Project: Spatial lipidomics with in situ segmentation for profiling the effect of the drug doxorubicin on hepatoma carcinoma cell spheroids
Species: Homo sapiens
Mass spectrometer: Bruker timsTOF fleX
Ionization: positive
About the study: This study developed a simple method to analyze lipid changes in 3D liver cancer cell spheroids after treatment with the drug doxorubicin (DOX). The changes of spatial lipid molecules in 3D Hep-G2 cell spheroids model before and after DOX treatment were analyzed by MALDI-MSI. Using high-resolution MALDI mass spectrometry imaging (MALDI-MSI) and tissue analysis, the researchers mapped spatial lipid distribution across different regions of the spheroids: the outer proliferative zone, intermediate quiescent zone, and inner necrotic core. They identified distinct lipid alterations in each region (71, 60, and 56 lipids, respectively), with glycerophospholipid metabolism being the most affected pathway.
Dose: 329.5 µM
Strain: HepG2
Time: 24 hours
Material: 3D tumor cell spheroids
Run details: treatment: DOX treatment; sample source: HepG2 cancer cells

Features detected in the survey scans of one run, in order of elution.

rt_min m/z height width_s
13.62 808.573 7.0e3 1
13.62 706.529 5.1e3 0
13.62 780.542 4.2e3 2
13.63 273.036 2.0e4 0
13.63 361.967 4.3e3 0
13.64 457.014 4.4e3 0
13.64 395.111 6.7e3 1
13.64 283.066 4.9e3 1
13.65 273.036 1.5e4 1
13.65 361.967 4.2e3 3
13.67 527.152 4.6e3 2
13.70 760.575 1.1e4 2
13.70 786.591 9.8e3 1
13.70 758.560 7.3e3 1
13.72 184.070 1.9e4 1
13.72 273.036 1.5e4 0
13.72 760.575 1.4e4 1
13.72 732.544 1.3e4 0
13.72 782.557 9.6e3 1
13.72 758.559 6.8e3 0
13.72 754.526 6.4e3 1
13.72 706.529 5.7e3 1
13.72 395.111 4.4e3 0
13.73 808.573 4.8e3 1
13.73 783.561 4.2e3 1
13.74 782.557 1.4e4 3
13.75 754.526 8.3e3 1
13.75 706.529 4.3e3 1
13.75 273.036 1.3e4 1
13.75 299.240 4.0e3 0
13.75 361.967 4.0e3 1
13.76 457.014 7.3e3 0
13.77 760.575 1.5e4 2
13.77 273.036 1.4e4 0
13.77 732.544 1.3e4 2
13.77 758.560 7.0e3 1
13.77 808.573 5.9e3 2
13.77 786.591 9.3e3 1
13.78 273.036 1.4e4 1
13.78 361.967 4.2e3 1
13.79 395.111 7.2e3 1
13.79 283.066 4.1e3 1
13.79 273.036 1.1e4 1
13.81 273.036 1.2e4 2
13.81 361.968 4.2e3 1
13.82 527.152 6.4e3 1
13.85 786.591 1.1e4 1
13.85 758.560 7.4e3 1
13.85 808.572 5.7e3 1
13.86 760.575 1.3e4 1
13.86 732.544 1.1e4 1
13.89 273.036 8.0e3 1
13.89 706.529 4.5e3 2
13.91 760.575 1.7e4 2
13.91 782.557 1.1e4 2
13.91 754.526 7.2e3 2
13.91 808.572 6.8e3 1
13.91 733.548 6.4e3 2
13.91 780.542 4.0e3 2
13.91 732.544 1.4e4 2
13.91 786.591 8.9e3 1
13.91 761.579 7.8e3 2
13.91 758.560 6.4e3 2
13.92 273.036 1.9e4 0
13.92 361.967 4.1e3 0
13.96 395.111 7.4e3 1
13.96 527.152 7.0e3 1
13.98 361.967 5.3e3 0
13.98 273.035 1.9e4 0
13.98 760.575 1.4e4 1
13.98 732.544 1.1e4 1
13.98 758.560 7.9e3 1
13.98 786.590 1.0e4 1
13.99 808.572 5.2e3 1
14.00 732.544 1.3e4 1
14.00 273.035 6.7e3 1
14.01 760.575 1.7e4 1
14.01 733.548 6.3e3 1
14.01 783.560 4.9e3 1
14.01 706.529 4.7e3 1
14.02 395.111 4.8e3 1
14.02 732.544 1.0e4 1
14.02 273.036 7.2e3 1
14.02 758.559 4.6e3 1
14.02 786.590 5.8e3 1
14.03 184.070 2.1e4 1
14.04 782.557 9.0e3 1
14.04 754.526 5.9e3 1
14.04 733.548 4.4e3 1
14.04 706.529 4.2e3 1
14.04 457.014 4.2e3 0
14.06 457.013 4.1e3 0
14.06 760.575 1.7e4 1
14.06 732.545 1.2e4 1
14.06 786.591 1.1e4 1
14.06 758.560 7.9e3 1
14.06 808.573 5.4e3 1
14.07 273.036 1.6e4 0
14.09 184.070 2.2e4 0
14.09 273.036 1.6e4 0
14.09 760.575 1.0e4 0
14.09 732.544 8.2e3 1
14.09 786.591 5.6e3 0
14.09 758.560 4.5e3 1
14.10 361.967 4.5e3 1
14.10 395.111 6.8e3 2
14.10 527.152 6.7e3 1
14.13 758.560 7.5e3 2
14.13 273.036 2.0e4 1
14.13 786.591 9.5e3 2
14.13 361.967 4.8e3 1
14.14 808.573 7.4e3 1
14.14 780.542 5.0e3 1
14.16 273.036 1.3e4 1
14.16 395.111 4.9e3 1
14.17 760.575 1.8e4 1
14.17 732.545 1.5e4 1
14.17 782.557 1.1e4 2
14.17 754.526 6.5e3 2
14.17 706.529 6.0e3 1
14.17 788.604 4.4e3 1
14.17 457.014 4.8e3 0
14.18 782.557 8.3e3 1
14.18 754.527 4.8e3 1
14.19 184.070 2.1e4 1
14.19 760.575 1.4e4 1
14.19 732.545 1.2e4 1
14.19 273.036 7.7e3 0
14.19 758.560 4.7e3 1
14.19 706.529 4.2e3 1
14.19 366.104 1.0e4 1
14.20 184.070 1.7e4 1
14.20 758.560 5.8e3 1
14.21 808.573 4.0e3 1
14.21 786.591 6.9e3 1
14.21 273.036 1.1e4 1
14.23 760.576 1.2e4 0
14.23 361.967 3.9e3 1
14.23 273.036 1.9e4 1
14.23 732.545 1.0e4 1
14.23 786.591 6.0e3 1
14.23 758.560 5.2e3 0
14.24 395.111 6.7e3 3
14.24 527.152 6.4e3 2
14.27 273.036 1.1e4 1
14.27 808.573 6.4e3 2
14.28 273.036 1.2e4 1
14.28 760.575 1.6e4 1
14.28 732.544 1.4e4 1
14.28 786.591 1.1e4 1
14.28 758.560 8.9e3 1
14.28 782.557 9.6e3 1
14.28 754.526 6.4e3 1
14.28 780.542 5.4e3 1
14.30 273.036 1.3e4 1
14.31 395.111 4.9e3 1
14.31 783.561 3.9e3 1
14.31 457.014 5.4e3 0
14.31 706.529 5.6e3 1
14.32 732.544 8.0e3 0
14.32 706.529 3.9e3 0
14.32 273.036 5.2e3 0
14.32 754.525 4.0e3 0
14.33 273.036 9.2e3 1
14.33 395.111 5.4e3 1
14.33 382.820 1.0e4 0
14.33 496.716 8.6e3 0
14.33 381.813 6.7e3 0
14.33 457.013 4.1e3 0
14.33 760.575 1.2e4 2
14.33 732.544 9.6e3 1
14.33 786.591 7.4e3 1
14.33 782.557 7.4e3 2
14.33 754.526 4.9e3 1
14.33 808.573 4.8e3 2
14.34 273.036 8.3e3 0
14.34 758.560 5.7e3 2
14.37 184.070 1.4e4 0
14.37 273.036 1.3e4 1
14.37 760.575 6.4e3 1
14.37 732.545 5.2e3 1
14.38 527.152 8.7e3 1
14.38 381.075 4.2e3 2
14.39 395.111 8.6e3 2
14.39 501.115 4.4e3 1
14.40 273.036 1.2e4 0
14.42 273.036 1.1e4 0
14.42 732.545 1.0e4 1
14.42 758.560 7.1e3 1
14.42 786.591 8.3e3 1
14.44 273.036 2.1e4 1
14.44 361.967 4.9e3 1
14.44 395.111 4.8e3 1
14.45 760.575 1.8e4 1
14.45 732.545 1.5e4 1
14.45 782.557 1.1e4 1
14.45 786.591 8.3e3 1
14.45 754.526 7.1e3 1
14.45 758.560 7.0e3 1
14.45 706.529 6.2e3 1
14.45 808.573 4.9e3 1
14.45 788.604 4.6e3 1
14.47 496.716 2.2e4 1
14.47 382.821 2.0e4 1
14.47 381.813 1.0e4 1
14.47 495.708 7.2e3 1
14.47 457.014 5.2e3 0
14.47 364.811 4.6e3 1
14.47 754.526 5.7e3 2
14.47 733.548 4.3e3 2
14.47 808.573 5.3e3 1
14.48 732.545 8.1e3 2
14.48 758.560 5.4e3 1
14.48 760.576 1.0e4 2
14.48 786.591 7.3e3 1
14.50 273.036 1.4e4 0
14.50 395.111 5.9e3 1
14.52 527.152 8.2e3 1
14.52 501.116 4.3e3 1
14.52 365.125 4.1e3 1
14.54 273.036 9.9e3 1
14.55 786.591 1.1e4 1
14.55 782.557 6.4e3 1
14.55 761.579 5.4e3 1
14.55 808.573 5.1e3 1
14.56 273.036 1.2e4 1
14.56 760.575 1.2e4 1
14.56 732.545 1.1e4 1
14.56 758.560 7.8e3 1
14.58 395.111 5.7e3 1
14.58 273.036 9.0e3 0
14.58 457.014 5.5e3 0
14.59 733.548 5.4e3 1
14.59 706.529 5.1e3 1
14.59 783.561 4.8e3 2
14.60 760.575 1.6e4 1
14.60 273.036 1.3e4 0
14.60 732.545 1.1e4 1
14.60 782.557 1.1e4 2
14.60 754.526 7.7e3 2
14.60 788.605 4.4e3 1
14.61 786.590 8.6e3 1
14.61 808.573 5.9e3 3
14.61 758.560 5.9e3 1
14.63 361.967 4.3e3 0
14.64 535.090 9.3e3 0
14.65 760.575 7.5e3 1
14.65 732.544 5.8e3 1
14.65 786.591 4.2e3 1
14.65 273.036 1.0e4 1
14.65 395.111 7.3e3 0
14.65 527.151 6.7e3 0
14.67 273.036 1.1e4 1
14.69 273.036 1.0e4 1
14.69 361.968 4.1e3 1
14.69 184.070 2.0e4 1
14.69 760.575 1.4e4 1
14.69 732.545 1.3e4 1
14.69 786.591 1.0e4 1
14.69 758.560 8.3e3 1
14.69 782.557 7.7e3 1
14.69 808.573 6.0e3 1
14.69 754.526 5.3e3 1
14.69 780.542 3.9e3 1
14.71 395.111 4.2e3 1
14.72 760.575 1.5e4 0
14.72 782.557 9.5e3 2
14.72 706.529 4.4e3 0
14.73 395.111 6.3e3 0
14.73 754.526 6.1e3 1
14.73 733.548 4.4e3 1
14.73 273.036 1.1e4 1
14.73 381.813 5.4e3 1
14.74 783.561 4.5e3 1
14.74 273.036 9.0e3 0
14.76 808.573 5.5e3 1
14.76 786.591 7.9e3 0
14.76 273.036 1.2e4 1
14.76 732.545 8.3e3 1
14.76 758.560 5.4e3 1
14.78 535.091 5.5e3 0
14.78 273.036 1.1e4 1
14.79 527.151 1.0e4 1
14.79 381.075 5.0e3 1
14.79 501.115 5.0e3 1
14.79 395.111 1.0e4 1
14.79 203.050 5.2e3 1
14.81 273.036 1.6e4 0
14.82 184.070 1.7e4 1
14.82 273.036 1.7e4 0
14.82 760.575 1.1e4 1
14.82 732.544 9.6e3 1
14.82 758.560 7.5e3 1
14.82 786.591 8.9e3 1
14.83 782.557 5.8e3 1
14.83 808.573 4.9e3 1
14.83 754.526 4.3e3 1
14.84 732.544 9.3e3 1
14.85 273.036 6.7e3 1
14.85 395.111 4.7e3 1
14.87 732.544 9.8e3 1
14.87 782.557 7.8e3 3
14.88 273.035 1.1e4 0
14.89 754.526 5.2e3 2
14.89 760.575 1.2e4 1
14.89 786.591 8.7e3 2
14.89 758.560 5.7e3 2
14.89 808.573 5.1e3 2
14.90 273.036 1.2e4 1
14.91 535.090 4.0e3 1
14.92 527.152 9.8e3 0
14.92 395.111 7.7e3 1
14.92 501.115 5.9e3 0
14.92 203.050 4.2e3 1
14.94 273.036 1.5e4 1
14.94 361.967 4.7e3 1
14.95 273.036 1.9e4 0
14.95 760.575 1.4e4 1
14.95 786.591 1.1e4 1
14.95 732.545 1.1e4 0
14.95 758.560 8.5e3 1
14.95 361.967 5.4e3 0
14.95 808.573 5.6e3 1
14.96 273.036 1.4e4 1
14.97 754.526 5.6e3 1
14.97 782.557 7.3e3 1
14.97 382.821 1.6e4 0
14.97 381.813 9.6e3 0
14.97 495.708 5.9e3 0
14.97 364.811 4.0e3 0
14.98 395.111 5.6e3 1
14.99 273.035 1.2e4 0
15.00 395.111 5.2e3 2
15.00 184.070 2.0e4 1
15.00 782.557 8.3e3 1
15.00 754.526 6.0e3 1
15.00 808.573 4.3e3 3
15.00 760.575 1.2e4 1
15.00 732.545 1.1e4 1
15.00 786.591 6.7e3 1
15.02 758.560 4.6e3 0
15.05 273.036 1.0e4 1
15.05 395.111 5.2e3 2
15.06 273.036 9.9e3 1
15.06 527.152 5.5e3 1
15.06 367.106 4.7e3 2
15.08 273.036 7.9e3 0
15.10 808.573 6.0e3 1
15.10 754.527 6.5e3 1
15.10 395.111 5.2e3 1
15.10 732.545 1.4e4 1
15.10 786.591 1.0e4 2
15.10 758.560 7.8e3 1
15.10 761.579 7.7e3 1
15.10 273.036 1.9e4 1
15.11 361.967 4.2e3 1
15.11 706.529 4.4e3 1
15.11 760.575 1.7e4 1
15.11 782.557 1.0e4 1
15.13 732.545 1.0e4 1
15.13 273.036 8.5e3 1
15.13 758.560 4.9e3 1
15.13 706.529 4.4e3 1
15.13 754.526 5.0e3 1
15.14 273.035 9.0e3 0
15.15 786.591 8.6e3 1
15.15 808.573 4.4e3 1
15.16 760.575 1.1e4 1
15.16 273.036 1.1e4 1
15.16 732.545 1.0e4 1
15.16 758.560 6.1e3 1
15.16 361.967 3.9e3 0
15.18 273.036 1.2e4 0
15.19 395.111 7.3e3 2
15.19 527.152 6.6e3 1
15.21 273.036 1.3e4 0
15.21 758.560 7.6e3 0
15.21 786.591 1.2e4 2
15.22 808.573 5.2e3 2
15.23 273.036 1.4e4 1
15.23 382.821 1.1e4 0
15.23 496.715 1.1e4 0
15.23 381.813 6.4e3 0
15.26 760.575 1.4e4 1
15.26 732.544 1.2e4 1
15.26 782.557 1.1e4 2
15.26 395.111 5.5e3 1
15.26 706.529 4.1e3 1
15.26 366.104 1.4e4 1
15.26 273.035 9.3e3 0
15.26 754.526 6.8e3 2
15.26 457.014 4.9e3 0
15.28 786.591 1.1e4 1
15.28 758.560 8.5e3 1
15.28 808.572 6.5e3 1
15.28 780.542 4.4e3 1
15.29 273.036 1.3e4 0
15.31 527.152 8.7e3 1
15.31 395.111 7.1e3 1
15.31 501.115 4.8e3 1
